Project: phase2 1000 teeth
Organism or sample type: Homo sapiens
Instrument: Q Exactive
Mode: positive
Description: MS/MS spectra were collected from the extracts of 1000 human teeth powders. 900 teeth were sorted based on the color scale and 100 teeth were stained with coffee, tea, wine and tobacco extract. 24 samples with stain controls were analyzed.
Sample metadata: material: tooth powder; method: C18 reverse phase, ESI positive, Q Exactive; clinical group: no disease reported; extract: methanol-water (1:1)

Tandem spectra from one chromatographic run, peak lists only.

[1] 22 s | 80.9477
    79.0543:6
    80.9478:100

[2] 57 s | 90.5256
    79.0179:100
    88.0230:46

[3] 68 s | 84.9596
    84.9065:1
    84.9596:100
    85.0283:13
    85.0396:19
    85.0473:9
    85.0647:7
    85.0760:16
    85.0843:3

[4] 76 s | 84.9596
    84.9596:100
    85.0284:10
    85.0396:14
    85.0471:6
    85.0647:5
    85.0759:10
    85.0841:4

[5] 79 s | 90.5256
    79.0180:100
    87.0038:2
    88.0231:45

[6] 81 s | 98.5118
    77.9988:9
    87.0039:100
    90.9475:12
    96.0092:8

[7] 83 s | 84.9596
    84.9596:100
    85.0284:9
    85.0396:14
    85.0474:6
    85.0647:3
    85.0759:11
    85.0841:2

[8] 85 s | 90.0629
    79.0179:100
    87.0039:18
    88.0231:41
    90.0629:16

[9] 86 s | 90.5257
    79.0179:100
    88.0231:39

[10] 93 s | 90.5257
    79.0179:100
    88.0231:46

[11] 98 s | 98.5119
    77.9988:9
    87.0040:100
    90.9475:12
    96.0091:12

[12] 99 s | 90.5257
    79.0179:100
    88.0230:47

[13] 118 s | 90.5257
    79.0179:100
    88.0231:35

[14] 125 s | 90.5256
    79.0179:100
    81.0790:3
    88.0229:59

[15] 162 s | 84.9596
    84.9596:100
    85.0284:9
    85.0396:16
    85.0475:6
    85.0647:7
    85.0760:14
    85.0840:6

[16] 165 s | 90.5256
    79.0178:100
    88.0151:5
    88.0231:35

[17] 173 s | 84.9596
    84.9596:100
    85.0283:9
    85.0396:23
    85.0475:7
    85.0646:4
    85.0759:16
    85.0841:3

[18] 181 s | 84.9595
    84.9596:100
    85.0283:9
    85.0394:14
    85.0475:6
    85.0645:6
    85.0761:13
    85.0840:3

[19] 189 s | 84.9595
    84.9596:100
    85.0284:7
    85.0394:17
    85.0648:6
    85.0760:13
    85.0840:3

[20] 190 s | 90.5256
    79.0179:100
    88.0230:29

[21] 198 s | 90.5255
    79.0178:100
    88.0230:39

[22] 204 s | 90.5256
    79.0179:100
    88.0231:59

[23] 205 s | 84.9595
    84.9596:100
    85.0282:10
    85.0395:15
    85.0646:7
    85.0760:11
    85.0840:3

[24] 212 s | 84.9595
    84.9596:100
    85.0283:5
    85.0394:22
    85.0643:6
    85.0759:16
    85.0839:3

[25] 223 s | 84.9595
    84.9596:100
    85.0282:10
    85.0395:33
    85.0649:4
    85.0760:28

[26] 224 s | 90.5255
    79.0178:100
    84.9501:11
    88.0230:28

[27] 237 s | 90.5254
    79.0177:100
    88.0042:16
    88.0228:19
    88.0425:10

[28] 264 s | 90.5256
    79.0179:100
    88.0230:28

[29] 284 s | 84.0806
    76.1291:3
    84.0806:100

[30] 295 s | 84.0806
    84.0443:100
    84.0553:13
    84.0807:49

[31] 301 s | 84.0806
    84.0443:100
    84.0554:13
    84.0807:44

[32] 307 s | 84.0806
    84.0443:100
    84.0555:13
    84.0807:51

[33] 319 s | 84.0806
    84.0443:100
    84.0556:15
    84.0807:51

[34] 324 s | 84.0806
    84.0443:100
    84.0556:15
    84.0807:60

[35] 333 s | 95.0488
    93.0695:11
    95.0489:100

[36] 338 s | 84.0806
    84.0444:100
    84.0556:23
    84.0807:82

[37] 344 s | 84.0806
    84.0444:100
    84.0557:20
    84.0807:74

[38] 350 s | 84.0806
    79.1633:4
    84.0807:100

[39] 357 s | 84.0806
    84.0443:100
    84.0556:19
    84.0635:14
    84.0807:79

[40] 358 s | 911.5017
    281.1352:3
    365.1923:15
    425.2135:100
    509.2774:14

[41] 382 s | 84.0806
    75.8949:4
    84.0807:100

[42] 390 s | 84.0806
    83.9885:4
    84.0443:100
    84.0555:33
    84.0637:18
    84.0807:90

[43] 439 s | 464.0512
    81.0701:4
    83.0856:3
    95.0855:10
    109.1010:5
    130.0773:5
    172.9917:5
    174.9890:10
    217.0186:3
    244.2336:3
    422.0009:3
    446.3898:3
    464.0517:100

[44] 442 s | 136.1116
    91.0540:100
    136.1117:30

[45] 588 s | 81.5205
    79.0179:100
    79.0543:30

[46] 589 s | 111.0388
    77.9988:3
    78.9985:2
    79.0179:9
    83.0604:2
    87.0040:25
    88.0041:100
    90.9476:3
    94.0288:3
    96.0091:2
    97.0094:48
    99.0132:3
    106.0148:2
    108.9578:1

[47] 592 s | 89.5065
    77.9988:11
    87.0039:100

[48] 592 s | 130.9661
    77.9988:16
    87.0040:100
    88.0040:8
    89.9397:1
    90.9475:2
    96.0091:4
    97.0093:3
    99.0134:3
    107.9502:2
    110.0197:2
    113.9634:73
    114.9655:2
    115.9636:3
    125.9607:3
    130.9661:2

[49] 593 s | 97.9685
    77.0013:2
    77.9988:10
    86.0063:11
    87.0040:100
    88.9524:1
    90.9476:27
    96.0092:9
